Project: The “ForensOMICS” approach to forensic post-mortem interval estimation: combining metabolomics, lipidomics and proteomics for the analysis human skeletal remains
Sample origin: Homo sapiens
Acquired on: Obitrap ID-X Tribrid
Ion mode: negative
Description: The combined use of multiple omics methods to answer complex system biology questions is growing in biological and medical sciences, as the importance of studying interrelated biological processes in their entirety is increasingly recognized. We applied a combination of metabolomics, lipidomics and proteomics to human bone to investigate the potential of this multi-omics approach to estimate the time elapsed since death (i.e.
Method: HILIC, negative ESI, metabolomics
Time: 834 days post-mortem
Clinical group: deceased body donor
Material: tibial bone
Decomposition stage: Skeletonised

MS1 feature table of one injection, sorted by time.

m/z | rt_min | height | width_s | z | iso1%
837.546 | 6.39 | 4.8e4 | 10 | - | -
945.601 | 6.39 | 3.5e4 | 5 | 1 | 88
596.487 | 6.40 | 1.1e5 | 5 | 1 | 44
821.589 | 6.40 | 1.0e5 | 6 | - | -
864.593 | 6.40 | 8.1e4 | 6 | 1 | 66
778.451 | 6.40 | 3.8e4 | 8 | 1 | 64
605.440 | 6.40 | 1.3e5 | 8 | 1 | 35
687.502 | 6.40 | 6.1e4 | 8 | 1 | 42
602.486 | 6.40 | 5.0e4 | 6 | 1 | 45
762.467 | 6.40 | 4.2e4 | 6 | 1 | 68
807.426 | 6.40 | 3.7e4 | 7 | - | -
700.453 | 6.40 | 3.5e4 | 7 | - | -
600.373 | 6.42 | 7.8e4 | 6 | - | -
1042.709 | 6.42 | 5.5e4 | 5 | - | -
535.384 | 6.42 | 4.2e4 | 9 | - | -
852.455 | 6.42 | 3.5e4 | 6 | - | -
873.508 | 6.42 | 6.8e4 | 8 | - | -
625.260 | 6.42 | 3.8e4 | 5 | - | -
699.475 | 6.42 | 3.7e4 | 4 | - | -
700.489 | 6.42 | 3.5e4 | 5 | - | -
1119.727 | 6.43 | 1.3e5 | 5 | 1 | 82
511.174 | 6.43 | 7.8e4 | 14 | - | -
946.510 | 6.43 | 6.0e4 | 6 | 1 | 34
800.530 | 6.43 | 5.9e4 | 6 | - | -
740.537 | 6.43 | 4.7e4 | 6 | - | -
704.474 | 6.43 | 4.3e4 | 5 | - | -
572.342 | 6.43 | 4.0e4 | 8 | - | -
900.525 | 6.43 | 3.4e4 | 6 | - | -
687.538 | 6.44 | 2.0e5 | 5 | 1 | 58
596.443 | 6.44 | 1.8e5 | 15 | 1 | 35
1109.697 | 6.44 | 1.2e5 | 5 | 1 | 64
805.521 | 6.44 | 1.1e5 | 6 | 1 | 46
1041.705 | 6.44 | 9.6e4 | 6 | - | -
1013.494 | 6.44 | 8.4e4 | 6 | 1 | 58
764.550 | 6.44 | 5.1e4 | 4 | - | -
832.538 | 6.44 | 4.2e4 | 5 | 1 | 63
805.410 | 6.44 | 3.8e4 | 5 | - | -
1043.706 | 6.44 | 3.7e4 | 5 | 1 | 63
919.706 | 6.44 | 3.5e4 | 5 | - | -
875.509 | 6.44 | 3.4e4 | 5 | - | -
877.520 | 6.46 | 1.8e5 | 5 | 1 | 44
1081.482 | 6.46 | 5.8e4 | 7 | 1 | 54
536.197 | 6.46 | 4.6e4 | 17 | 1 | 47
377.300 | 6.46 | 3.5e4 | 7 | - | -
645.483 | 6.46 | 3.5e4 | 7 | - | -
831.523 | 6.46 | 3.4e4 | 4 | - | -
799.528 | 6.46 | 1.4e5 | 6 | - | -
1019.511 | 6.46 | 1.1e5 | 6 | 1 | 51
531.440 | 6.46 | 5.1e4 | 6 | - | -
941.495 | 6.46 | 4.5e4 | 8 | - | -
537.378 | 6.46 | 4.4e4 | 8 | - | -
1149.468 | 6.46 | 4.1e4 | 6 | 1 | 54
657.433 | 6.46 | 3.4e4 | 6 | - | -
580.420 | 6.46 | 3.4e4 | 7 | - | -
945.507 | 6.48 | 1.4e5 | 6 | - | -
1087.499 | 6.48 | 7.4e4 | 6 | - | -
751.575 | 6.48 | 4.2e4 | 5 | - | -
481.461 | 6.48 | 4.1e4 | 10 | - | -
886.714 | 6.48 | 4.0e4 | 8 | 1 | 68
953.530 | 6.48 | 4.8e4 | 6 | - | -
579.416 | 6.49 | 7.9e4 | 7 | - | -
1067.795 | 6.50 | 1.8e5 | 7 | 1 | 75
914.629 | 6.50 | 9.7e4 | 9 | - | -
985.684 | 6.50 | 9.2e4 | 8 | - | -
885.595 | 6.50 | 7.9e4 | 8 | 1 | 79
853.539 | 6.50 | 6.2e4 | 9 | 1 | 59
927.643 | 6.50 | 5.7e4 | 8 | 1 | 54
911.645 | 6.50 | 5.1e4 | 3 | - | -
624.465 | 6.50 | 3.8e4 | 8 | - | -
956.595 | 6.50 | 3.7e4 | 6 | - | -
976.616 | 6.50 | 3.4e4 | 7 | - | -
674.458 | 6.51 | 4.6e4 | 11 | - | -
761.530 | 6.51 | 3.9e4 | 4 | - | -
931.601 | 6.52 | 1.1e5 | 8 | 1 | 50
472.399 | 6.52 | 7.5e4 | 6 | 1 | 48
654.448 | 6.52 | 5.9e4 | 5 | 1 | 54
820.695 | 6.52 | 5.5e4 | 5 | - | -
659.511 | 6.53 | 1.9e5 | 6 | 1 | 40
913.626 | 6.53 | 1.7e5 | 10 | - | -
826.299 | 6.53 | 1.1e5 | 4 | - | -
813.020 | 6.53 | 1.0e5 | 3 | - | -
862.592 | 6.53 | 9.1e4 | 6 | - | -
919.542 | 6.53 | 7.1e4 | 6 | 1 | 73
855.537 | 6.53 | 6.8e4 | 8 | - | -
814.010 | 6.53 | 5.6e4 | 4 | - | -
986.688 | 6.53 | 5.3e4 | 9 | - | -
955.593 | 6.53 | 5.0e4 | 7 | - | -
787.580 | 6.53 | 4.2e4 | 6 | - | -
686.508 | 6.53 | 3.8e4 | 5 | - | -
727.498 | 6.53 | 3.5e4 | 4 | - | -
915.630 | 6.53 | 3.5e4 | 6 | - | -
833.613 | 6.54 | 8.1e4 | 7 | - | -
760.555 | 6.54 | 6.3e4 | 5 | - | -
495.282 | 6.54 | 6.0e4 | 6 | 1 | 47
890.615 | 6.54 | 5.3e4 | 8 | - | -
681.467 | 6.54 | 4.0e4 | 5 | - | -
748.600 | 6.56 | 6.7e4 | 4 | - | -
519.476 | 6.56 | 3.9e4 | 21 | - | -
842.568 | 6.56 | 3.7e4 | 6 | - | -
1041.781 | 6.56 | 3.5e4 | 5 | - | -
